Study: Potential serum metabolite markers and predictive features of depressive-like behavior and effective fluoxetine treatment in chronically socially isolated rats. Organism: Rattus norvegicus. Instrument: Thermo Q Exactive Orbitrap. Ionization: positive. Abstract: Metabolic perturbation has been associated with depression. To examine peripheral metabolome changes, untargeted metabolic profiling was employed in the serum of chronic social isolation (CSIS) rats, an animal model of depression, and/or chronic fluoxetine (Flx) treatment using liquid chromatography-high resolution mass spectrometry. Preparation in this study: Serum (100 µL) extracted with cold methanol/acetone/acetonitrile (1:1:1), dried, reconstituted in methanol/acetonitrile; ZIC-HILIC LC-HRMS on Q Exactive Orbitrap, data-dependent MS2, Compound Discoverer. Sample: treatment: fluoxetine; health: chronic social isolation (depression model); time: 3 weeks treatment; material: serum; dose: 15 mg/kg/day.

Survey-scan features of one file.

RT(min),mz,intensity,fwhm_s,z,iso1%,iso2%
7.08,301.139,6.4e5,10,-,-,-
7.08,880.589,6.2e5,20,1,43,15
7.08,242.094,5.5e5,14,-,-,-
7.08,603.534,4.1e5,20,1,36,-
7.08,625.518,2.6e5,20,1,40,-
7.08,835.531,2.3e5,14,1,53,24
7.08,302.195,1.7e5,14,-,-,-
7.08,784.547,1.7e5,20,-,-,-
7.08,244.091,1.6e5,14,-,-,-
7.08,601.518,1.5e5,17,1,44,-
7.08,863.562,1.4e5,20,1,51,-
7.08,702.542,9.5e4,10,-,-,-
7.08,820.583,7.7e4,10,-,-,-
7.08,438.321,5.7e4,17,-,-,-
7.08,780.515,4.4e4,27,-,-,-
7.14,852.558,8.4e5,17,1,43,23
7.14,718.535,4.6e5,10,1,36,9
7.14,575.502,4.4e5,20,1,41,-
7.14,442.352,4.2e5,14,1,30,-
7.14,340.102,4.0e5,24,1,16,-
7.14,857.516,2.7e5,14,1,51,-
7.14,796.583,2.3e5,17,1,48,22
7.14,730.572,1.7e5,17,1,47,-
7.14,758.603,1.5e5,17,1,35,-
7.14,248.123,1.4e5,17,-,-,-
7.14,738.505,1.2e5,14,-,-,-
7.14,231.097,9.3e4,13,-,-,-
7.14,577.518,8.4e4,14,-,-,-
7.14,782.529,6.7e4,34,1,36,-
7.14,108.057,4.5e4,17,-,-,-
7.14,83.010,2.6e4,27,-,-,-
7.19,74.096,1.2e6,53,1,5,-
7.19,84.081,1.2e6,47,1,6,-
7.19,279.170,1.0e6,13,-,-,-
7.19,294.169,7.9e5,10,-,-,-
7.19,192.159,3.7e5,13,-,-,-
7.19,444.368,3.4e5,13,-,-,-
7.19,160.133,3.4e5,13,-,-,-
7.19,258.169,2.9e5,17,-,-,-
7.19,414.321,2.5e5,13,1,23,-
